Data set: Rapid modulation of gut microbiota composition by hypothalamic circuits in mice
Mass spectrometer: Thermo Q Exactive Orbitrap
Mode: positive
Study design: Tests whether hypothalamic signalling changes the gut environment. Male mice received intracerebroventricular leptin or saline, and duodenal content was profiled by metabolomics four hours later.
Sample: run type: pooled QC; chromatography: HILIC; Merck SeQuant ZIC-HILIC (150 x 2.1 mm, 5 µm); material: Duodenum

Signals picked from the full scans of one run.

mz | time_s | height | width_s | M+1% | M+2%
169.0970 | 470 | 9.9e4 | 58 | - | -
200.1280 | 470 | 7.9e4 | 32 | - | -
159.1242 | 470 | 7.7e4 | 26 | - | -
97.0760 | 470 | 7.7e4 | 26 | - | -
130.5332 | 470 | 6.7e4 | 39 | - | -
131.1178 | 470 | 6.1e4 | 71 | - | -
109.0223 | 470 | 6.0e4 | 33 | - | -
125.1073 | 470 | 5.8e4 | 36 | - | -
468.3446 | 474 | 1.1e6 | 10 | - | -
110.0200 | 474 | 8.1e5 | 52 | - | -
343.2950 | 474 | 5.8e5 | 13 | - | -
449.2756 | 474 | 5.3e5 | 13 | - | -
88.0392 | 474 | 4.6e5 | 58 | - | -
64.0160 | 474 | 4.1e5 | 29 | - | -
138.0913 | 474 | 3.6e5 | 19 | - | -
211.1440 | 474 | 2.3e5 | 16 | - | -
152.0567 | 474 | 2.3e5 | 20 | - | -
546.3288 | 474 | 2.0e5 | 16 | - | -
185.1284 | 474 | 1.8e5 | 23 | - | -
79.9898 | 474 | 1.7e5 | 45 | - | -
109.0760 | 474 | 1.7e5 | 10 | - | -
115.0865 | 474 | 1.7e5 | 68 | - | -
61.0286 | 474 | 1.6e5 | 49 | - | -
121.0648 | 474 | 1.3e5 | 23 | - | -
139.0865 | 474 | 1.2e5 | 62 | - | -
145.1083 | 474 | 1.0e5 | 23 | - | -
227.1752 | 474 | 9.3e4 | 55 | - | -
124.0869 | 474 | 8.4e4 | 23 | - | -
93.0447 | 474 | 8.1e4 | 88 | - | -
134.0269 | 474 | 8.1e4 | 19 | - | -
256.1751 | 474 | 8.1e4 | 13 | - | -
316.1750 | 477 | 1.6e6 | 13 | 17 | -
206.0446 | 477 | 1.4e6 | 13 | - | -
401.2754 | 477 | 1.3e6 | 13 | - | -
88.0756 | 477 | 1.3e6 | 42 | - | -
182.9850 | 477 | 9.3e5 | 20 | - | -
141.1134 | 477 | 4.7e5 | 39 | - | -
105.0423 | 477 | 3.4e5 | 39 | - | -
155.0814 | 477 | 3.2e5 | 10 | - | -
433.2465 | 477 | 3.1e5 | 16 | 15 | -
445.3018 | 477 | 2.9e5 | 16 | - | -
425.2753 | 477 | 2.9e5 | 10 | - | -
224.0115 | 477 | 1.7e5 | 33 | - | -
83.0655 | 477 | 1.4e5 | 39 | - | -
110.5217 | 477 | 1.1e5 | 42 | - | -
123.0853 | 477 | 9.1e4 | 52 | - | -
425.3367 | 477 | 7.8e4 | 23 | - | -
81.0253 | 477 | 6.3e4 | 94 | - | -
75.0553 | 477 | 6.1e4 | 23 | - | -
171.0763 | 477 | 5.5e4 | 20 | - | -
130.1087 | 480 | 1.2e6 | 13 | - | -
512.3439 | 480 | 9.0e5 | 13 | - | -
83.0801 | 480 | 3.4e5 | 13 | - | -
124.0757 | 480 | 3.1e5 | 13 | - | -
181.0971 | 480 | 1.9e5 | 16 | - | -
122.0270 | 480 | 1.8e5 | 65 | - | -
226.1184 | 480 | 9.6e4 | 91 | - | -
197.0008 | 480 | 9.2e4 | 46 | - | -
157.0973 | 480 | 7.0e4 | 13 | - | -
60.0810 | 487 | 1.5e6 | 20 | - | -
413.2753 | 487 | 8.1e5 | 13 | - | -
346.2331 | 487 | 6.9e5 | 36 | - | -
794.6045 | 487 | 5.7e5 | 13 | 56 | -
792.5884 | 487 | 3.2e5 | 13 | 50 | -
174.1488 | 487 | 7.6e4 | 20 | - | -
387.2596 | 490 | 7.9e5 | 13 | - | -
768.5530 | 490 | 4.5e5 | 13 | - | -
350.2070 | 490 | 3.8e5 | 43 | - | -
822.6347 | 490 | 8.6e4 | 13 | - | -
768.5882 | 494 | 1.4e6 | 13 | 48 | -
217.1545 | 494 | 1.3e6 | 10 | - | -
399.2597 | 494 | 7.7e5 | 20 | 20 | -
76.0757 | 494 | 4.7e5 | 13 | - | -
84.2825 | 494 | 3.8e5 | 17 | - | -
742.5737 | 494 | 3.7e5 | 10 | - | -
526.3135 | 494 | 2.0e5 | 10 | - | -
798.5954 | 494 | 1.8e5 | 17 | - | -
140.0812 | 494 | 1.4e5 | 17 | - | -
458.2965 | 494 | 6.2e4 | 20 | - | -
116.1069 | 497 | 3.2e5 | 13 | - | -
443.2862 | 497 | 1.7e5 | 17 | - | -
175.1099 | 500 | 1.8e6 | 13 | - | -
144.0807 | 500 | 1.3e6 | 13 | - | -
772.5838 | 500 | 1.2e6 | 17 | - | -
167.0834 | 500 | 9.1e5 | 17 | - | -
800.6150 | 500 | 6.2e5 | 19 | - | -
149.0596 | 500 | 5.8e5 | 13 | - | -
190.0861 | 500 | 4.7e5 | 13 | - | -
87.3972 | 500 | 2.9e5 | 10 | - | -
774.5938 | 500 | 2.1e5 | 16 | - | -
215.1387 | 503 | 1.5e6 | 13 | - | -
732.5521 | 503 | 1.0e6 | 10 | - | -
336.1910 | 503 | 8.6e5 | 16 | - | -
889.6996 | 503 | 7.7e5 | 13 | - | -
746.6047 | 503 | 6.5e5 | 13 | - | -
374.2279 | 503 | 3.2e5 | 26 | - | -
307.2223 | 507 | 1.6e6 | 13 | - | -
104.1129 | 507 | 1.5e6 | 19 | - | -
61.0399 | 507 | 1.5e6 | 26 | - | -
263.1385 | 510 | 1.4e6 | 16 | - | -
530.2967 | 510 | 3.6e5 | 19 | - | -
139.1176 | 513 | 1.7e6 | 19 | - | -
74.0964 | 513 | 1.1e6 | 16 | - | -
173.1284 | 513 | 7.6e5 | 22 | - | -
263.1962 | 513 | 6.3e5 | 13 | - | -
75.0310 | 513 | 5.3e5 | 10 | - | -
429.2701 | 513 | 5.0e5 | 29 | - | -
204.1121 | 513 | 4.5e5 | 16 | - | -
240.1086 | 513 | 4.3e5 | 10 | - | -
762.5971 | 513 | 3.4e5 | 13 | - | -
92.0022 | 513 | 2.2e5 | 32 | - | -
182.9850 | 516 | 7.9e5 | 35 | - | -
385.2439 | 516 | 7.4e5 | 19 | - | -
110.0199 | 516 | 7.2e5 | 61 | - | -
146.9803 | 516 | 7.1e5 | 22 | - | -
360.1912 | 516 | 6.7e5 | 16 | - | -
88.0757 | 516 | 5.9e5 | 29 | - | -
360.2122 | 516 | 5.2e5 | 13 | - | -
85.0281 | 516 | 4.3e5 | 16 | - | -
417.2705 | 516 | 4.2e5 | 13 | - | -
425.2758 | 516 | 2.7e5 | 16 | - | -
70.0651 | 516 | 2.5e5 | 19 | - | -
200.1644 | 516 | 2.3e5 | 19 | - | -
118.0650 | 519 | 1.5e6 | 13 | - | -
144.9820 | 519 | 1.4e6 | 22 | - | -
82.0480 | 519 | 9.1e5 | 42 | - | -
320.1632 | 519 | 6.4e5 | 19 | - | -
146.1110 | 519 | 5.5e5 | 16 | - | -
112.0505 | 519 | 5.1e5 | 16 | - | -
326.2070 | 519 | 4.4e5 | 22 | - | -
533.3255 | 519 | 3.9e5 | 22 | - | -
88.1120 | 519 | 3.0e5 | 32 | - | -
194.0481 | 519 | 1.6e5 | 23 | - | -
813.6829 | 523 | 1.6e6 | 13 | 55 | -
61.0399 | 523 | 1.6e6 | 29 | - | -
318.2017 | 523 | 1.3e6 | 10 | - | -
300.1912 | 523 | 1.3e6 | 16 | 10 | -
811.6677 | 523 | 1.3e6 | 10 | - | -
359.2281 | 523 | 1.2e6 | 29 | 16 | -
231.1698 | 523 | 1.1e6 | 10 | - | -
302.1494 | 523 | 9.9e5 | 13 | - | -
146.1119 | 523 | 8.8e5 | 16 | - | -
83.0577 | 523 | 7.3e5 | 19 | - | -
126.0661 | 523 | 5.7e5 | 19 | - | -
235.1107 | 523 | 5.3e5 | 16 | - | -
759.6346 | 523 | 5.2e5 | 13 | - | -
148.1215 | 523 | 3.7e5 | 19 | - | -
87.0439 | 523 | 2.7e5 | 13 | - | -
146.1642 | 523 | 2.7e5 | 13 | - | -
515.3182 | 523 | 2.6e5 | 16 | - | -
445.2652 | 523 | 2.5e5 | 13 | - | -
371.2283 | 523 | 2.4e5 | 42 | - | -
115.0866 | 523 | 2.2e5 | 81 | - | -
463.2547 | 523 | 2.1e5 | 26 | - | -
472.3131 | 523 | 1.6e5 | 13 | - | -
364.1878 | 523 | 1.4e5 | 19 | - | -
73.0760 | 523 | 1.3e5 | 23 | - | -
113.0344 | 523 | 6.9e4 | 49 | - | -
701.5584 | 526 | 1.3e6 | 10 | - | -
345.2127 | 526 | 1.0e6 | 13 | - | -
717.5890 | 526 | 7.1e5 | 10 | - | -
138.1218 | 526 | 6.0e5 | 19 | - | -
60.0446 | 526 | 4.8e5 | 100 | - | -
415.2543 | 526 | 4.5e5 | 19 | - | -
150.0773 | 526 | 4.2e5 | 10 | - | -
442.2653 | 529 | 4.9e5 | 32 | - | -
132.1380 | 529 | 3.3e5 | 16 | - | -
70.0649 | 529 | 1.1e5 | 65 | - | -
405.2136 | 529 | 1.1e5 | 35 | - | -
144.0807 | 532 | 1.3e6 | 16 | - | -
118.0650 | 532 | 1.0e6 | 13 | - | -
383.2283 | 532 | 8.4e5 | 13 | - | -
560.3073 | 532 | 4.7e5 | 16 | 26 | -
391.2005 | 532 | 4.3e5 | 13 | - | -
474.2916 | 532 | 2.7e5 | 13 | - | -
878.5337 | 532 | 2.2e5 | 23 | - | -
306.1476 | 532 | 1.7e5 | 16 | - | -
112.0756 | 532 | 1.6e5 | 29 | - | -
389.1846 | 532 | 1.5e5 | 13 | - | -
192.1017 | 532 | 1.5e5 | 13 | - | -
69.0448 | 532 | 1.4e5 | 26 | - | -
117.1022 | 532 | 8.7e4 | 16 | - | -
480.3444 | 536 | 1.6e6 | 10 | 26 | -
274.1757 | 536 | 9.2e5 | 23 | 11 | -
417.2339 | 536 | 6.9e5 | 13 | - | -
184.0721 | 536 | 5.4e5 | 20 | - | -
352.1865 | 536 | 3.3e5 | 10 | - | -
114.0550 | 536 | 3.2e5 | 13 | - | -
359.1035 | 536 | 2.7e5 | 13 | - | -
223.1075 | 539 | 6.3e5 | 13 | - | -
134.1174 | 539 | 5.0e5 | 13 | - | -
176.1280 | 539 | 4.6e5 | 23 | - | -
635.3387 | 539 | 4.3e5 | 13 | - | -
433.2652 | 539 | 4.1e5 | 13 | - | -
72.0808 | 539 | 3.5e5 | 13 | - | -
171.1491 | 539 | 2.9e5 | 16 | - | -
171.1127 | 539 | 2.2e5 | 10 | - | -
267.1336 | 542 | 9.7e5 | 16 | - | -
131.0816 | 542 | 1.8e5 | 20 | - | -
175.1440 | 542 | 1.1e5 | 23 | - | -
